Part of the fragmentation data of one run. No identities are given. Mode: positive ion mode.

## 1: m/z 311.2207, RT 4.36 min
107.0858:37 109.1013:49 121.1013:33 125.0961:62 127.1117:44 139.1115:25 149.0959:30 155.1063:34 163.1115:35 209.1170:69 237.1115:53 275.2001:100 293.2101:85 311.2185:36

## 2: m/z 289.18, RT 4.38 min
107.0857:7 109.1014:8 119.0855:9 125.0961:5 133.1010:6 135.0802:10 159.0802:36 215.1425:6 217.1946:6 233.1531:13 243.1743:6 253.1583:5 271.1689:20 289.1793:100

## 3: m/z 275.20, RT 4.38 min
105.0702:24 107.0494:19 107.0858:14 109.1014:11 119.0857:17 121.1012:11 131.0854:11 133.1011:27 145.1008:11 147.1166:25 149.0959:31 161.1322:11 257.1898:15 275.2000:100

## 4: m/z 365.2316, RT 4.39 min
109.1013:47 125.0960:38 133.1009:27 137.0959:92 145.1010:36 163.1114:63 165.0910:62 179.1063:30 189.1267:27 207.1376:82 245.1888:31 273.1841:38 291.1948:100 365.2300:99

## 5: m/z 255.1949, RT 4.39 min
107.0858:100 109.1015:59 113.0964:25 121.1011:55 125.0961:84 135.1167:47 141.0903:30 153.0911:27 195.1380:33 195.1740:27 201.1639:33 209.1897:24 219.1731:23 237.1844:55

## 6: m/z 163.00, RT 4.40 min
105.0338:23 116.9663:28 139.9820:100 145.0644:1

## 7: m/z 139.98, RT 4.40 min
111.9685:3 116.9662:100 139.9820:65

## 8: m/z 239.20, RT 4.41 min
105.0338:17 109.1014:42 119.0856:14 121.1010:12 123.1170:21 133.1010:16 137.0958:10 137.1321:11 147.1165:15 163.0747:10 203.1792:26 211.2053:100 221.1542:9 221.1892:18

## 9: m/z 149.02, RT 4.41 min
105.0337:100 107.0860:5 121.0286:16 121.1010:4 130.9664:1 131.0488:6 131.0852:2 149.0232:98

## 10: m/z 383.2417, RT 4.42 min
107.0859:29 109.1013:43 125.0962:26 137.0960:62 163.1114:49 165.0908:34 179.1068:25 189.1270:27 207.1377:95 245.1895:44 273.1838:31 291.1948:100 365.2309:24 383.2416:38

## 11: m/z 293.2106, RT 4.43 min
105.0701:34 107.0494:61 107.0858:57 109.1013:34 119.0856:39 121.1012:32 125.0961:34 133.1011:41 137.0959:26 147.1166:37 149.0959:97 163.1114:37 275.2001:100 293.2101:25

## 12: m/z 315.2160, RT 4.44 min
107.0858:33 109.1014:49 121.1012:100 123.1171:28 135.1167:40 139.1116:43 149.0596:34 149.1321:27 167.1064:28 205.1949:45 233.1898:52 251.2003:57 279.1949:34 297.2058:26

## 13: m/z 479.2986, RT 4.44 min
105.0702:34 107.0859:33 109.1016:34 119.0862:46 125.0962:91 147.1165:32 149.0957:30 153.0908:100 155.1064:27 163.1111:26 193.1214:36 211.1331:65 307.2386:57 461.2906:28

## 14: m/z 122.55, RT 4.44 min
100.0246:33 105.0337:33 116.9662:100 117.9665:32

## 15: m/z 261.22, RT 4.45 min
107.0860:10 109.1013:11 121.1012:16 133.1011:10 135.1170:13 145.1010:14 147.1165:13 149.0231:16 149.1323:10 161.1324:12 163.1116:45 177.1275:10 243.2104:40 261.2208:100

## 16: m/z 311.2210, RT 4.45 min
107.0858:35 109.1014:63 121.1013:42 125.0960:37 133.1012:55 137.0959:35 139.1116:44 151.1115:39 155.1064:45 159.1167:30 163.1113:32 275.2000:100 293.2104:93 311.2187:30

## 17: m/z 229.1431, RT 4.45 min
103.0392:1 107.0858:1 109.1014:100 111.0806:4 113.0599:3 119.0857:7 137.0960:6 155.1063:15 165.1637:2 173.1170:22 229.1430:39

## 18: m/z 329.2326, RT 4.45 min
107.0857:12 109.1014:35 121.1010:18 125.0961:17 133.1013:13 135.1167:13 137.0958:13 139.1116:19 151.1119:11 155.1064:23 247.2050:19 265.2157:62 275.2000:38 293.2102:100

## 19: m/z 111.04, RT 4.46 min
111.0441:37 111.0806:100 111.0920:21

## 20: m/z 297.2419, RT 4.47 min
107.0858:70 109.1014:86 111.0806:34 121.1012:96 123.1169:35 127.1116:58 135.1167:100 137.1323:30 149.1323:90 163.1113:27 233.2258:50 243.2101:40 261.2209:58 279.2314:49

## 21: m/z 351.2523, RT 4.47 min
105.0701:61 107.0857:76 109.1014:67 119.0856:77 121.1013:52 133.1010:72 135.1167:65 147.1165:87 151.1115:53 161.1321:98 175.1478:57 259.2050:90 277.2157:100 351.2526:79

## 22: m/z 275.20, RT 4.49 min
105.0700:22 119.0856:17 131.0854:13 133.1010:26 147.1166:18 159.1165:29 161.0956:17 163.1113:20 175.1115:13 177.1271:18 211.2051:19 229.1942:14 257.1895:41 275.2000:100

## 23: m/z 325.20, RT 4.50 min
107.0859:25 109.1013:34 119.0857:24 121.1012:29 125.0960:24 135.1167:31 137.0960:26 151.0752:51 155.1061:25 163.1115:28 179.1064:54 193.1221:100 289.1793:40 325.1981:23

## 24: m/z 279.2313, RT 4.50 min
107.0856:37 109.1014:66 119.0858:20 121.1012:53 123.1171:25 127.1117:100 135.1167:52 149.0231:52 149.1322:26 163.1114:19 233.2261:16 243.2105:18 261.2212:38 279.2310:43

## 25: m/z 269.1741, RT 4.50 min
107.0857:71 109.1014:33 111.0806:21 117.0700:27 121.1013:62 131.0856:32 133.1012:51 135.1167:56 149.1323:82 159.1167:100 177.1272:40 195.1379:23 205.1947:24 269.1737:80

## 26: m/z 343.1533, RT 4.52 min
105.0337:26 109.1016:5 111.0808:6 125.0961:7 133.0284:29 149.0229:5 149.0595:100 157.0860:5 163.0751:6 175.0962:5 177.0543:35 209.0595:36 227.0696:6 267.1008:12

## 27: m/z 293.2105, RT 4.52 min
107.0856:38 109.1013:28 119.0856:33 131.0855:27 133.1007:36 149.0959:42 151.1115:100 163.1115:70 177.1272:38 223.1326:35 229.1948:30 247.2050:37 275.1999:82 293.2102:73

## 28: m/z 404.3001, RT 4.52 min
107.0856:14 109.1013:61 119.0856:10 121.1012:9 125.0962:9 135.1168:8 149.1322:17 155.1062:27 159.1165:11 161.1319:8 173.1170:51 229.1429:100 269.1741:20 277.2157:17

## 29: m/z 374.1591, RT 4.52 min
105.0337:9 147.0438:100 149.0595:91 185.0264:2 191.0699:55 199.0414:1 223.1335:1 356.2711:1

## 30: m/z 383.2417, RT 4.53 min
107.0495:29 107.0858:29 109.1015:43 123.0806:46 137.0963:29 145.1012:27 147.1168:31 151.1115:96 175.1114:81 179.1065:78 193.1219:100 245.1895:89 273.1841:47 291.1947:91

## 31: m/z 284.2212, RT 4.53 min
100.1123:1 109.1012:3 112.1122:4 114.1279:1 140.1065:2 238.2162:15 248.2012:4 256.2266:100 261.0414:3 266.1863:1 266.2108:45 284.2213:88

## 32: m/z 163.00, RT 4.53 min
105.0337:29 107.0857:1 116.9663:29 139.9820:100 145.0647:1

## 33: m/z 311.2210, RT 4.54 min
107.0858:33 109.1013:60 119.0856:27 121.1013:36 127.1117:27 133.1008:36 137.0959:35 151.1116:27 155.1065:56 163.1116:37 181.1220:34 247.2051:30 275.1999:66 293.2104:100

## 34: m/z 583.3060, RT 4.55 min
125.0962:3 169.0822:3 183.0987:5 189.1114:4 197.0781:7 211.0938:12 213.1111:4 227.1272:9 249.1076:3 395.2033:34 409.2178:21 423.1963:14 437.2139:7 583.3048:100

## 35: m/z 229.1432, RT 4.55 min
103.0391:2 107.0858:1 109.1014:100 111.0807:3 113.0599:2 119.0856:7 137.0959:6 155.1063:13 173.1170:23 229.1427:42

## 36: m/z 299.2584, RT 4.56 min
107.0858:68 109.1014:95 111.1170:100 119.0857:61 121.1014:84 123.1166:66 125.0960:90 133.1010:78 135.1169:61 147.1166:62 149.1322:63 161.1323:81 175.1480:61 245.2257:81

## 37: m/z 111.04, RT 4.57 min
105.0307:100

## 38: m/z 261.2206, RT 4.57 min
121.1012:28 131.0852:13 133.1013:19 135.1168:20 145.1008:13 147.1166:16 149.0232:24 149.0960:44 159.1165:12 161.1323:23 173.1319:12 243.1384:16 243.2104:54 261.2208:100

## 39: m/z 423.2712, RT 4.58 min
105.0700:6 107.0859:10 109.1015:7 121.1017:8 123.0800:8 125.0968:6 127.0748:6 161.1321:7 163.0759:6 165.1264:8 207.1010:6 341.2473:6 363.1749:7 423.2753:100

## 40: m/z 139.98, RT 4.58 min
111.9685:5 116.9661:100 139.9819:66

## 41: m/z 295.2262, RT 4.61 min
107.0857:51 109.1013:49 119.0856:38 121.1012:47 125.0961:46 133.1011:40 135.1166:43 147.1167:30 151.1115:45 161.1321:25 163.1115:26 221.1168:45 259.2050:25 277.2155:100

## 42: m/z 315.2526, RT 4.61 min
107.0857:35 109.1014:100 113.0963:34 121.1012:38 123.1168:32 125.0962:53 133.1010:27 135.1166:36 137.1323:35 147.1167:34 149.0595:28 149.1321:34 161.1324:24 279.2314:79

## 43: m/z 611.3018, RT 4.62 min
125.0956:3 153.0901:1 175.0959:2 189.1120:4 197.0782:13 211.0937:29 213.1118:6 227.1273:12 249.1081:2 401.2138:2 423.1974:48 437.2133:30 437.2706:1 611.2996:100

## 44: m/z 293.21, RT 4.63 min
107.0857:28 109.1013:26 119.0855:25 121.1012:27 133.1009:27 145.1007:22 147.1167:21 149.0958:55 151.1115:92 163.1114:36 177.1273:23 247.2051:21 275.2000:64 293.2100:100

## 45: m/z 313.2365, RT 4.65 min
105.0702:16 107.0857:23 109.1013:27 119.0858:25 121.1012:31 133.1009:17 135.1166:26 147.1165:41 149.0592:18 151.1114:23 165.1270:23 259.2053:18 277.2157:100 295.2260:73

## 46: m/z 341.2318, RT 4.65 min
105.0337:46 107.0858:80 109.1014:89 121.1013:50 123.0806:73 125.0963:66 133.1010:42 135.1169:93 137.0957:55 149.0594:43 153.0910:41 277.2159:68 305.2105:100 323.2230:51

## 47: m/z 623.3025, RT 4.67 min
107.0856:1 123.0796:1 125.0956:2 135.0800:1 189.1110:2 209.0780:30 211.0937:15 227.1270:6 249.1078:1 257.0472:1 435.1982:37 437.2140:26 508.7613:1 623.2999:100

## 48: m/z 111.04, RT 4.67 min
111.0444:50 111.0807:100 111.0920:18

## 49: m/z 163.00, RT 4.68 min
105.0337:55 107.0855:2 116.9663:26 121.1013:2 139.9820:100 145.0640:2

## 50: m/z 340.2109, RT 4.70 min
109.1014:5 120.9954:7 135.0803:6 153.0908:18 179.0697:9 195.1009:10 207.1011:8 219.1381:14 221.1167:83 259.1688:53 269.1534:7 277.1791:14 287.1636:100 305.1743:27

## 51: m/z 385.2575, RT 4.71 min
107.0858:21 109.1013:28 111.0806:9 119.0855:9 121.1009:9 125.0961:34 137.0960:24 139.1113:13 149.0597:22 151.1121:11 177.1266:9 189.1115:9 275.1989:20 293.2102:100

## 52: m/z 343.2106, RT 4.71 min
107.0857:22 109.1014:100 119.0857:19 121.1013:19 125.0961:62 133.1011:16 135.1169:22 137.0959:57 151.1114:14 155.1064:59 163.1114:30 171.1012:18 189.1119:45 227.1270:22

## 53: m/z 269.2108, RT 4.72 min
107.0858:41 109.1015:34 113.0599:38 121.1013:100 123.1170:44 135.1167:36 149.0960:21 149.1320:22 167.1064:25 195.1011:28 205.1945:26 215.1794:27 233.1896:24 251.1999:25

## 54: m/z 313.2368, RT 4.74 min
107.0858:17 109.1014:28 113.0962:14 119.0855:11 121.1012:13 123.1169:10 125.0961:25 133.1011:20 147.1166:12 151.1117:20 165.1271:27 259.2052:10 277.2156:83 295.2257:100

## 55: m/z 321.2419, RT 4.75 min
105.0701:13 107.0857:18 109.0649:19 109.1015:12 119.0857:11 125.0963:13 145.1011:12 165.1272:100 177.1274:17 205.1584:16 237.1482:31 261.2208:69 303.2310:56 321.2419:70

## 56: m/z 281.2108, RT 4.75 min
107.0857:16 109.1014:19 119.0857:11 121.1012:11 133.1013:9 137.0959:26 147.1166:14 149.0961:9 151.1116:61 165.1271:14 207.1376:9 217.1584:10 263.2001:100 281.2106:86

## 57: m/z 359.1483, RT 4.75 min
105.0337:55 107.0495:2 111.0444:1 121.0285:81 135.0802:1 163.0751:77 179.0700:100

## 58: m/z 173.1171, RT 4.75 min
109.1014:100 111.0806:4 119.0856:7 122.0193:5 131.0856:2 132.0033:4 137.0959:4 150.0140:11 155.1064:9 173.1170:11

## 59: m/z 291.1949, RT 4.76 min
109.1014:34 119.0856:19 137.0960:58 145.1010:22 163.1114:41 165.0908:22 171.1163:22 179.1062:24 189.1270:26 191.1064:17 207.1377:100 245.1897:53 273.1841:38 291.1948:97

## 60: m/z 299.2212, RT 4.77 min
105.0338:9 109.1013:10 119.0856:5 121.1014:5 125.0961:5 133.1012:5 137.0960:12 147.1166:6 151.1116:25 155.1067:6 163.0751:7 165.1272:6 263.2001:72 281.2105:100

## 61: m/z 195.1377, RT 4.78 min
105.0338:50 105.0703:22 107.0857:69 117.0700:48 121.0649:23 121.1012:36 131.0854:52 133.1011:74 135.1167:100 149.1324:92 159.1166:78 167.0702:72 177.1272:53 195.1377:96

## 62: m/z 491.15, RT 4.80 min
105.0337:83 149.0595:100 150.0628:5 197.0118:11 215.0223:3 267.0534:12 273.0770:6 327.0527:4 334.0955:63 345.0641:5 371.0795:31 389.0904:4 475.1055:80 476.1090:11

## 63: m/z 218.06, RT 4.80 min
105.0337:100 106.0369:3 160.9904:2 179.0012:11 197.0118:52 198.0152:2 215.0222:17

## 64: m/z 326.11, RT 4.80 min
105.0337:70 106.0370:2 149.0596:100 150.0628:4 181.0341:2 199.0446:1 207.0498:4 207.1377:1 225.0603:2 251.0763:3 285.0600:3 291.1939:2 303.0707:7 311.0754:8

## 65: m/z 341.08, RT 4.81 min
105.0337:100 148.9885:8 149.0595:82 150.0634:2 180.9778:3 192.9778:3 210.9888:7 211.9872:3 218.9940:8 237.0044:17 263.0200:16 264.0198:2 281.0304:27 282.0315:3

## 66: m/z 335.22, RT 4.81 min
105.0337:100 106.0370:31 149.0595:89 150.0629:41 151.0649:12 152.0674:5 179.0011:7 197.0118:29 198.0151:8 215.0222:9 267.0534:13 268.0569:7 285.0640:3 335.2186:13

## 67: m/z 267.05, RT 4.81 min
105.0337:15 109.0648:3 109.1015:4 119.0859:3 133.1010:3 151.1115:3 155.0701:7 179.0010:24 197.0118:100 214.9859:7 215.0221:35 225.1269:4 226.9843:4 267.0533:12

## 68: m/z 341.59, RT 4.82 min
105.0337:100 106.0370:1 149.0595:81 150.9838:8 182.9737:3 194.9734:2 212.9841:7 220.9890:8 237.0040:2 238.9996:16 263.0199:2 265.0152:16 281.0302:3 283.0257:25

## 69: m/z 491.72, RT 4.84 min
105.0337:84 106.0370:8 149.0595:100 150.0628:12 197.0117:12 267.0533:12 273.0771:4 334.0954:43 335.0979:4 345.0637:5 371.0795:27 372.0827:7 475.1054:69 476.1087:27

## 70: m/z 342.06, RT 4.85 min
105.0338:100 106.0370:3 149.0596:80 150.0630:3 150.9838:9 176.9996:1 182.9736:4 194.9736:3 212.9842:8 220.9890:8 238.9996:18 265.0152:16 283.0257:28 317.0097:1

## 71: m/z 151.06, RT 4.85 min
105.0338:70 106.0371:54 107.0394:100

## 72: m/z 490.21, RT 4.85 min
105.0337:81 149.0595:100 150.0629:4 197.0117:10 229.0746:5 267.0531:12 273.0771:5 327.0527:3 334.0953:70 345.0641:5 371.0795:29 389.0897:3 475.1054:78 476.1088:8

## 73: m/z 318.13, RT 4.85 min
105.0338:22 106.0371:23 107.0395:7 108.0411:3 149.0596:68 150.0629:100 151.0650:68 152.0675:44

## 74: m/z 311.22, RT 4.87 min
107.0856:26 109.1014:47 119.0856:40 121.1012:24 123.0806:36 125.0960:23 133.1011:40 135.1169:21 137.0959:68 151.1116:51 155.1064:92 163.1115:26 275.1999:54 293.2104:100

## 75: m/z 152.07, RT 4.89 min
105.0339:5 106.0371:20 107.0393:7 108.0413:21 108.0889:1 133.8528:1 152.0675:100

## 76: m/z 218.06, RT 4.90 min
105.0337:100 106.0370:3 160.9903:2 179.0012:12 197.0118:50 198.0153:1 215.0223:16

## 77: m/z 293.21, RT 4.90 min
105.0702:7 107.0858:8 109.1012:7 133.1011:7 137.0960:9 145.1007:6 149.0959:12 151.1115:81 163.1115:16 165.1273:7 177.1271:13 223.1326:12 275.2002:17 293.2104:100

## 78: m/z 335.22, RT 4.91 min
105.0338:71 106.0370:18 149.0595:68 150.0628:32 151.0649:12 152.0678:6 191.1064:4 195.0994:6 197.0116:16 198.0150:4 215.0218:6 267.0530:11 268.0576:5 335.2187:100

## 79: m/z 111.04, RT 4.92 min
111.0443:39 111.0807:100 111.0920:37 111.2144:6

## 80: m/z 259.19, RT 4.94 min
107.0858:17 109.1013:1 111.0811:2 117.0912:4 125.0961:100 135.0802:10 143.1065:17 153.0907:10 171.1014:16 189.1119:57

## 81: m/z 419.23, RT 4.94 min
113.0234:1 123.0076:15 141.0180:63 159.0285:59 169.0129:65 187.0234:100 197.0805:4 215.0183:17 225.0760:4 233.0286:1 243.0860:3 419.2352:8

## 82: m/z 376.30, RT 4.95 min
102.0556:4 105.0338:5 107.0857:3 114.0548:4 118.0500:100 132.0654:3 149.0596:35 282.2787:12 294.2786:6 310.2734:12 312.2890:12 322.2745:7 340.2843:17 358.2942:10

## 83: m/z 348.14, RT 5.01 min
105.0338:18 121.0285:25 149.0596:100 165.0544:88 174.9379:2 225.0546:2

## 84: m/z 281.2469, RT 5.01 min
107.0858:62 109.1015:100 111.1171:52 119.0854:58 121.1013:43 123.1167:48 133.1012:72 135.1170:35 147.1166:68 149.1326:31 151.1112:36 161.1322:58 219.1745:39 245.2254:58

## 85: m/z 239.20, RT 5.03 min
107.0858:26 109.1014:100 111.1171:26 119.0856:29 121.1012:37 123.1169:59 133.1011:40 137.0960:26 137.1323:34 147.1165:40 193.1949:24 203.1792:96 211.2052:24 221.1897:45

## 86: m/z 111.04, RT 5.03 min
111.0442:32 111.0807:100 111.0922:30

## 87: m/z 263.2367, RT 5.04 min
107.0858:26 109.1014:52 119.0856:26 121.1013:30 123.1169:31 133.1011:39 135.1166:25 147.1166:36 149.1325:23 161.1323:30 163.1478:19 175.1481:23 245.2260:98 263.2365:100

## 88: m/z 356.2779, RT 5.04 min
121.1013:14 128.1434:100 135.1166:13 140.1066:18 142.1591:26 153.1272:12 170.1539:24 183.1378:17 251.2367:13 261.2207:23 278.2478:20 296.2577:90 338.2683:24 356.2790:43

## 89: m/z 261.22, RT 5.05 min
107.0857:43 119.0856:15 121.1012:46 131.0855:21 135.1167:39 145.1010:19 147.1168:16 149.1323:35 159.1166:14 161.1322:16 163.1479:24 173.1325:15 243.2102:54 261.2209:100

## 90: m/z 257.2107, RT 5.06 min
107.0857:23 109.1014:100 111.1172:24 119.0856:24 121.1011:44 123.1168:52 133.1010:33 137.0962:23 137.1322:31 147.1165:25 193.1948:26 203.1793:79 211.2054:34 221.1899:23

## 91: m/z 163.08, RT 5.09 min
105.0337:41 107.0857:2 109.0650:2 116.9663:25 117.0701:1 119.0492:63 121.1011:2 139.9819:100 145.0646:2

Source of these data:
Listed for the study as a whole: Homo sapiens, Felis catus
Instrument: qExactive
Extract: 70% methanol swab extract
Method: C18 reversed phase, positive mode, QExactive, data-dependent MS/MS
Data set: Fermentation Festival Samples GNPS
